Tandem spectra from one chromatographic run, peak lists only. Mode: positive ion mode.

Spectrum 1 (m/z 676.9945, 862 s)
vs (> 70 %):
157.121, 676.996
s (30–70 %):
215.163
m (10–30 %):
99.078, 101.095, 175.133, 233.174, 235.158, 264.178, 273.204, 293.198, 322.221, 322.721, 331.245, 351.243, 380.265, 409.283, 668.485, 668.988
w (≤ 10 %):
206.137, 216.166, 274.207, 291.218, 293.700, 319.742, 320.245, 349.261, 351.743, 357.797, 360.251, 380.771, 389.286, 436.322, 438.305, 467.323, 669.485

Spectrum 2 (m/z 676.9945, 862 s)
vs (> 70 %):
99.080, 157.121
s (30–70 %):
81.030, 115.074, 117.090
m (10–30 %):
59.049, 81.069, 87.043, 89.058, 101.095, 133.086, 353.230
w (≤ 10 %):
73.028, 80.053, 83.084, 100.082, 102.067, 116.082, 124.079, 143.067, 146.094, 156.102, 158.123, 175.135, 215.162, 215.175, 255.160, 295.186, 313.194, 371.241, 411.265, 429.278, 469.315, 487.321, 527.350, 543.339

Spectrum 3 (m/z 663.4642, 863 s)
vs (> 70 %):
663.463
s (30–70 %):
661.447, 661.949
m (10–30 %):
99.079, 157.121, 215.162, 273.204, 661.535
w (≤ 10 %):
101.095, 117.092, 158.123, 175.129, 233.172, 234.146, 253.186, 291.217, 331.244, 347.239, 349.254, 362.223, 386.734, 407.337, 427.085, 428.771, 463.442, 465.335, 492.804, 501.152, 541.403, 564.876, 577.889, 608.841, 657.469, 659.981, 660.470, 660.520

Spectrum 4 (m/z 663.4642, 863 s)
vs (> 70 %):
663.461
s (30–70 %):
661.445, 661.948
m (10–30 %):
59.048, 89.059, 117.090, 124.079
w (≤ 10 %):
71.083, 73.027, 80.054, 80.949, 82.943, 85.068, 85.100, 87.042, 99.079, 101.094, 102.067, 112.076, 115.074, 116.078, 125.138, 133.084, 157.122, 166.088, 177.109, 184.888, 188.878, 200.950, 221.885, 233.189, 261.224, 263.147, 313.270, 612.899, 621.384

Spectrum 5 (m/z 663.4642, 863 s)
vs (> 70 %):
663.463
m (10–30 %):
58.040, 73.026, 89.058, 102.066
w (≤ 10 %):
57.033, 67.015, 70.063, 71.048, 80.061, 80.950, 81.067, 81.986, 87.042, 90.977, 109.100, 114.091, 115.073, 117.089, 124.079, 132.102, 133.084, 139.071, 177.109, 177.125, 213.107, 308.202, 375.201, 437.182, 447.287, 481.275, 547.841, 612.914, 621.416, 661.452, 661.952

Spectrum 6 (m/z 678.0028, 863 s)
vs (> 70 %):
157.122, 215.163
s (30–70 %):
99.079, 322.221, 668.483, 678.002
m (10–30 %):
101.097, 175.132, 216.166, 233.172, 235.159, 264.178, 273.204, 291.220, 293.200, 319.745, 322.723, 331.245, 348.764, 351.243, 351.747, 380.265, 389.285, 668.984
w (≤ 10 %):
117.090, 158.124, 206.134, 274.206, 293.698, 323.224, 349.263, 438.302, 467.326, 496.341, 669.510, 675.498

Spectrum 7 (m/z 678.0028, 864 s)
vs (> 70 %):
99.080, 115.074
s (30–70 %):
81.030, 81.069, 89.059, 114.091, 157.122, 371.238, 429.275
m (10–30 %):
57.032, 59.049, 69.068, 70.063, 73.027, 80.054, 87.045, 97.064, 101.096, 102.067, 107.967, 112.079, 117.090, 124.081, 132.100, 146.093, 158.116, 175.132, 176.125, 255.155, 295.186, 313.199, 353.228, 389.246, 411.266, 487.320, 659.429

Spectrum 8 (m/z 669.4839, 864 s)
vs (> 70 %):
157.121
s (30–70 %):
215.162
m (10–30 %):
99.079, 117.090, 175.132, 233.174, 273.204, 291.216, 331.247, 349.256, 669.489
w (≤ 10 %):
101.095, 115.073, 158.125, 216.168, 274.206, 340.249, 389.291, 407.298, 465.341, 523.378, 581.426, 639.461

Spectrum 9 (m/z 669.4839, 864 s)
vs (> 70 %):
99.080, 117.090
s (30–70 %):
59.048, 115.074
m (10–30 %):
79.053, 80.945, 81.069, 87.043, 89.059, 102.067, 118.094, 124.079, 133.085, 157.122, 175.132, 177.112, 311.295
w (≤ 10 %):
57.033, 58.040, 67.054, 69.068, 71.084, 73.027, 87.079, 101.059, 101.095, 107.967, 133.833, 146.090, 168.107, 193.109, 205.862, 270.238, 484.302, 584.872, 666.476

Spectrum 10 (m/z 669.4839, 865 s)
vs (> 70 %):
73.027, 89.058, 117.090
s (30–70 %):
59.049, 80.053, 87.042, 99.080, 107.967, 114.090
m (10–30 %):
58.041, 67.014, 69.069, 70.064, 79.057, 81.030, 81.069, 83.084, 84.077, 102.067, 106.037, 115.077, 118.080, 124.078, 132.101, 133.084, 146.095, 157.120, 168.107, 177.113, 185.105, 264.163, 270.245, 331.166, 352.231, 447.291, 587.373

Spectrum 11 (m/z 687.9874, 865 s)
vs (> 70 %):
687.990
w (≤ 10 %):
99.080, 175.132, 233.172, 301.683, 328.696, 395.264, 397.766, 410.919, 465.044, 514.789, 554.011, 559.517, 563.952, 566.112, 679.472, 684.461, 684.524, 685.026, 685.444, 685.514, 685.811, 686.013, 686.071, 686.168, 686.455

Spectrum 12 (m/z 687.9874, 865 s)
vs (> 70 %):
99.080
s (30–70 %):
73.028, 80.053, 81.030, 89.060, 102.067, 117.090, 124.080, 157.122
m (10–30 %):
58.041, 81.069, 87.042, 95.083, 109.100, 114.089, 115.076, 133.085, 133.104, 144.075, 190.120, 195.002, 214.805, 233.172, 340.174, 353.222, 355.280, 371.241, 372.245, 396.257, 411.269, 429.281, 487.323, 554.864, 669.447, 669.942, 684.969

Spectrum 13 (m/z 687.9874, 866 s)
vs (> 70 %):
89.060, 99.079, 669.447, 669.943
s (30–70 %):
73.027, 74.030, 81.031, 81.070, 87.043, 95.083, 102.068, 114.091, 115.076, 117.089, 157.121, 371.239, 670.447
m (10–30 %):
58.040, 59.048, 79.053, 80.947, 93.069, 97.063, 99.114, 101.094, 128.953, 139.073, 146.095, 273.166, 328.175, 429.284, 438.784, 469.303, 496.826, 669.483, 679.455

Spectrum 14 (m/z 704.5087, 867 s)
vs (> 70 %):
704.519
w (≤ 10 %):
291.214, 492.977, 563.501, 564.502, 646.741, 679.474, 679.975, 701.484, 702.008, 702.492, 702.527, 702.793

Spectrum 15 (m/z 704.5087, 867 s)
vs (> 70 %):
563.500
s (30–70 %):
95.084, 564.503
m (10–30 %):
69.069, 71.085, 81.069, 83.085, 85.101, 97.100, 109.100, 121.100, 123.115, 135.117, 137.131, 233.226, 239.235, 251.234, 294.277, 325.272
w (≤ 10 %):
67.054, 73.027, 89.058, 93.068, 102.066, 107.085, 111.079, 111.116, 117.090, 124.078, 125.132, 149.132, 151.148, 240.238, 282.277, 313.273, 565.507

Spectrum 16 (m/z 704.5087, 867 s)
vs (> 70 %):
95.084
s (30–70 %):
67.053, 69.069, 71.084, 81.069, 83.085, 85.100, 97.100, 109.100, 121.100, 135.116, 294.277
m (10–30 %):
79.053, 80.053, 87.043, 89.059, 93.069, 99.079, 107.085, 123.116, 149.131, 282.279, 313.270, 325.271
w (≤ 10 %):
73.027, 96.088, 99.116, 102.066, 110.104, 111.117, 124.079, 137.132, 163.147, 239.235, 295.281, 563.497

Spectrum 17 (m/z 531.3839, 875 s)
vs (> 70 %):
531.382
m (10–30 %):
349.179
w (≤ 10 %):
57.069, 78.041, 81.031, 82.016, 89.059, 90.975, 107.965, 111.044, 112.048, 123.078, 128.953, 135.089, 148.123, 163.109, 172.991, 174.090, 184.883, 184.907, 193.053, 210.081, 213.011, 231.087, 239.130, 243.029, 243.876, 249.076, 270.146, 333.826, 349.213, 350.186, 355.022, 360.143, 379.170, 425.319

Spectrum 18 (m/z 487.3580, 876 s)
vs (> 70 %):
487.357
s (30–70 %):
305.150
m (10–30 %):
76.956, 80.947, 82.943, 83.047, 89.058, 91.052, 123.076, 123.104, 133.085, 136.081, 142.997, 161.134, 175.050, 199.988, 236.151, 255.171, 295.201, 305.172
w (≤ 10 %):
85.997, 102.968, 104.991, 107.050, 109.104, 110.058, 111.039, 118.078, 124.095, 150.904, 182.892, 183.012, 235.984, 288.082, 289.796, 306.153

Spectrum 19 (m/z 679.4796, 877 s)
vs (> 70 %):
81.030, 99.080
s (30–70 %):
59.048, 89.059, 115.075, 371.238, 429.279
m (10–30 %):
57.033, 58.042, 73.028, 80.054, 81.069, 87.043, 97.064, 101.094, 102.069, 114.091, 117.090, 124.081, 146.092, 157.121, 295.188, 313.198, 331.207, 353.230, 411.271, 427.261, 487.321, 527.351, 677.478
w (≤ 10 %):
69.069, 82.032, 109.101, 176.127, 255.156, 469.312

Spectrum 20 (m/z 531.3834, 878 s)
vs (> 70 %):
531.383
m (10–30 %):
80.948, 349.177
w (≤ 10 %):
67.053, 71.096, 77.038, 82.944, 87.043, 90.064, 91.064, 93.075, 98.979, 111.042, 119.093, 125.000, 126.980, 134.086, 136.941, 150.055, 153.067, 155.066, 164.918, 169.925, 181.052, 191.030, 210.144, 210.936, 227.126, 273.022, 284.824, 298.847, 328.806, 331.208, 334.829, 343.231, 446.993

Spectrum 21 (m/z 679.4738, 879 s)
vs (> 70 %):
81.030, 99.079
s (30–70 %):
73.027, 89.058, 115.075, 157.122, 371.235, 429.278
m (10–30 %):
59.049, 70.066, 71.050, 81.069, 87.043, 97.063, 100.082, 102.067, 112.077, 117.092, 124.078, 158.123, 295.185, 353.227, 411.270, 430.284, 469.306, 487.319, 545.365, 604.400
w (≤ 10 %):
58.040, 80.054, 114.091, 220.154, 268.263, 313.197, 527.366, 603.406

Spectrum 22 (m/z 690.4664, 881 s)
vs (> 70 %):
690.467
w (≤ 10 %):
58.041, 71.085, 73.028, 80.053, 80.946, 81.030, 81.069, 85.100, 87.043, 89.059, 95.086, 97.064, 99.080, 101.096, 102.066, 114.090, 115.074, 117.091, 124.079, 133.085, 144.076, 146.092, 157.121, 158.124, 168.105, 177.112, 202.142, 371.238, 429.283, 484.303, 669.446, 669.943, 670.446, 679.453

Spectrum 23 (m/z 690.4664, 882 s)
vs (> 70 %):
690.468
m (10–30 %):
669.444
w (≤ 10 %):
59.047, 71.049, 71.085, 73.028, 80.053, 80.948, 81.032, 81.069, 85.101, 87.043, 89.061, 99.079, 102.066, 107.966, 109.100, 115.075, 117.090, 124.080, 133.086, 146.093, 157.123, 177.113, 177.857, 190.115, 295.184, 308.206, 313.203, 371.239, 440.280, 447.288, 469.306, 505.335, 669.946, 670.448

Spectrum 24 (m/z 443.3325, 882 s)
vs (> 70 %):
443.331
m (10–30 %):
90.975, 261.129
w (≤ 10 %):
71.085, 80.948, 81.068, 83.048, 97.025, 110.103, 121.061, 129.052, 129.987, 133.037, 133.085, 135.002, 137.132, 141.087, 153.037, 154.085, 179.106, 184.878, 195.106, 201.038, 202.173, 261.048, 262.133, 265.155, 267.208, 273.124, 278.219, 279.831, 295.183, 303.058, 323.219, 342.994, 441.332

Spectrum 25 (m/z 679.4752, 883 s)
vs (> 70 %):
679.476
m (10–30 %):
157.121, 215.163, 676.999, 677.500
w (≤ 10 %):
99.080, 101.094, 117.092, 158.123, 175.131, 206.137, 216.165, 233.173, 235.159, 264.179, 273.206, 290.721, 291.218, 293.201, 293.701, 319.740, 322.220, 322.723, 331.245, 351.240, 380.262, 380.763, 389.291, 409.284, 409.785, 438.305, 467.323, 468.326, 668.485, 668.987, 669.486

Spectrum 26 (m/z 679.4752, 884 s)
vs (> 70 %):
99.080, 157.121
s (30–70 %):
81.030, 115.075
m (10–30 %):
59.048, 81.068, 89.059, 101.095, 117.090, 371.238, 429.280
w (≤ 10 %):
57.032, 73.027, 80.052, 82.034, 83.084, 87.043, 124.079, 133.085, 137.132, 158.124, 175.132, 177.111, 215.161, 233.175, 295.185, 353.230, 411.266, 430.282, 469.309, 487.318, 527.353, 545.362

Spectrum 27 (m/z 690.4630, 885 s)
vs (> 70 %):
690.466
s (30–70 %):
687.988, 688.489

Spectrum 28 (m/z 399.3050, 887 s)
vs (> 70 %):
399.307
s (30–70 %):
133.929, 261.864
m (10–30 %):
69.069, 77.934, 80.949, 82.005, 84.936, 85.997, 89.058, 107.966, 109.063, 115.963, 116.049, 129.050, 132.998, 139.005, 143.016, 144.079, 148.951, 177.955, 178.119, 180.953, 183.853, 186.976, 188.007, 189.008, 202.990, 204.891, 208.093, 217.930, 227.980, 236.062, 274.107, 373.271, 397.276

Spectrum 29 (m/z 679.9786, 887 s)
vs (> 70 %):
679.977
s (30–70 %):
157.121
m (10–30 %):
215.162, 264.178, 293.199, 322.221, 676.998, 677.499, 678.000
w (≤ 10 %):
99.079, 101.096, 117.090, 158.123, 175.131, 206.138, 216.168, 233.173, 235.158, 273.205, 290.722, 291.217, 293.703, 322.722, 331.245, 351.240, 351.742, 360.249, 380.261, 380.765, 409.282, 410.287, 438.809, 467.320, 668.483, 668.986, 669.484

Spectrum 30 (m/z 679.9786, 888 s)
vs (> 70 %):
99.079
s (30–70 %):
81.030, 157.121
m (10–30 %):
102.066, 115.074, 117.089, 353.226, 371.238, 429.277
w (≤ 10 %):
59.048, 69.068, 80.053, 81.068, 82.034, 87.043, 89.059, 101.095, 124.080, 133.085, 146.092, 158.122, 175.131, 215.161, 255.155, 295.188, 296.187, 411.268, 469.311, 487.322, 545.359, 585.391, 643.432

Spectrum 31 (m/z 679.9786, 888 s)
vs (> 70 %):
81.030, 99.079
s (30–70 %):
59.049, 81.069, 102.066, 115.075, 157.121
m (10–30 %):
57.032, 70.065, 71.048, 71.085, 73.028, 80.053, 87.043, 89.059, 100.083, 101.095, 114.090, 117.091, 124.079, 133.084, 295.186, 353.227, 371.240, 372.239, 411.270, 429.279, 469.311, 487.322, 545.362, 585.389, 603.405
w (≤ 10 %):
97.064, 116.080, 255.155, 313.196

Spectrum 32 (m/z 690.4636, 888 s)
vs (> 70 %):
690.466
s (30–70 %):
687.989
m (10–30 %):
688.490

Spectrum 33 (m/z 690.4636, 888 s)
vs (> 70 %):
690.467
w (≤ 10 %):
73.027, 80.053, 80.947, 81.029, 81.070, 87.044, 89.059, 95.085, 99.079, 100.082, 101.095, 102.066, 114.090, 115.074, 117.090, 124.080, 133.086, 146.092, 157.121, 166.088, 168.104, 176.126, 177.110, 195.000, 199.091, 203.110, 295.186, 308.207, 331.205, 371.237, 429.285, 525.345, 549.499, 669.447, 669.946

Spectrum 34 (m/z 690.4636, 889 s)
vs (> 70 %):
690.467
w (≤ 10 %):
57.033, 58.040, 59.048, 70.064, 71.084, 73.027, 80.055, 80.948, 81.031, 81.069, 83.084, 85.101, 87.043, 89.060, 97.064, 99.081, 102.066, 114.091, 115.075, 117.091, 124.079, 133.086, 156.103, 166.089, 371.238, 389.246, 429.284, 440.280, 447.289, 621.418, 669.443, 669.945, 670.443, 679.464

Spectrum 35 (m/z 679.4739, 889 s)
vs (> 70 %):
679.476
m (10–30 %):
157.121, 215.163, 676.998, 677.500
w (≤ 10 %):
99.080, 101.095, 117.090, 158.125, 159.136, 175.132, 206.139, 216.167, 233.175, 235.158, 264.179, 273.204, 274.208, 291.219, 293.200, 293.702, 319.743, 320.245, 322.221, 331.247, 351.242, 351.744, 380.261, 380.763, 409.284, 438.305, 467.327, 467.827, 668.484, 668.991, 669.489

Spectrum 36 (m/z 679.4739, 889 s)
vs (> 70 %):
99.079, 157.121
s (30–70 %):
81.030
m (10–30 %):
59.048, 89.059, 101.096, 115.075, 117.090, 124.079, 353.227, 371.238, 429.278
w (≤ 10 %):
57.033, 71.084, 73.028, 80.053, 81.069, 82.033, 87.043, 102.067, 118.093, 133.084, 146.092, 158.124, 168.105, 175.130, 176.127, 233.172, 295.187, 411.267, 430.284, 469.308, 487.323, 585.393, 601.388

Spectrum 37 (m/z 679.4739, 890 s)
vs (> 70 %):
81.030, 99.080
s (30–70 %):
59.049, 73.027, 81.069, 115.074, 157.121, 295.185, 371.239
m (10–30 %):
70.065, 80.054, 87.043, 89.059, 101.096, 102.067, 114.091, 117.090, 124.079, 353.228, 411.269, 429.282, 430.283, 469.314, 487.324, 545.366, 603.405
w (≤ 10 %):
57.032, 71.048, 107.964, 112.080, 132.099, 146.093, 220.151, 314.201, 354.234, 601.388

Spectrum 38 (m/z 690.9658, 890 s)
vs (> 70 %):
690.969
s (30–70 %):
687.990, 688.490
m (10–30 %):
688.993

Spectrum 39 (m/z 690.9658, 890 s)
vs (> 70 %):
690.969
m (10–30 %):
669.444
w (≤ 10 %):
58.041, 59.049, 67.053, 70.063, 73.027, 80.054, 80.946, 81.030, 81.069, 82.943, 87.044, 89.059, 99.081, 102.066, 112.078, 114.090, 115.074, 117.090, 121.099, 124.079, 133.084, 146.092, 157.122, 177.111, 190.119, 202.141, 308.199, 371.242, 389.249, 396.249, 429.279, 669.945, 670.448, 679.456

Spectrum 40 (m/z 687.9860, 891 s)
vs (> 70 %):
687.989
m (10–30 %):
685.513
w (≤ 10 %):
175.129, 233.175, 275.926, 293.196, 331.197, 332.221, 336.181, 349.255, 407.299, 495.453, 579.395, 626.893, 657.470, 676.997, 679.470, 679.979, 684.520, 685.939, 686.013, 686.470

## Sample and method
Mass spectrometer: impact
Method: RP UPLC C18, Bruker impact II qTOF
Run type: blank
Title: qTOF data for P. camemberti grown with E. coli or P. psychrophila
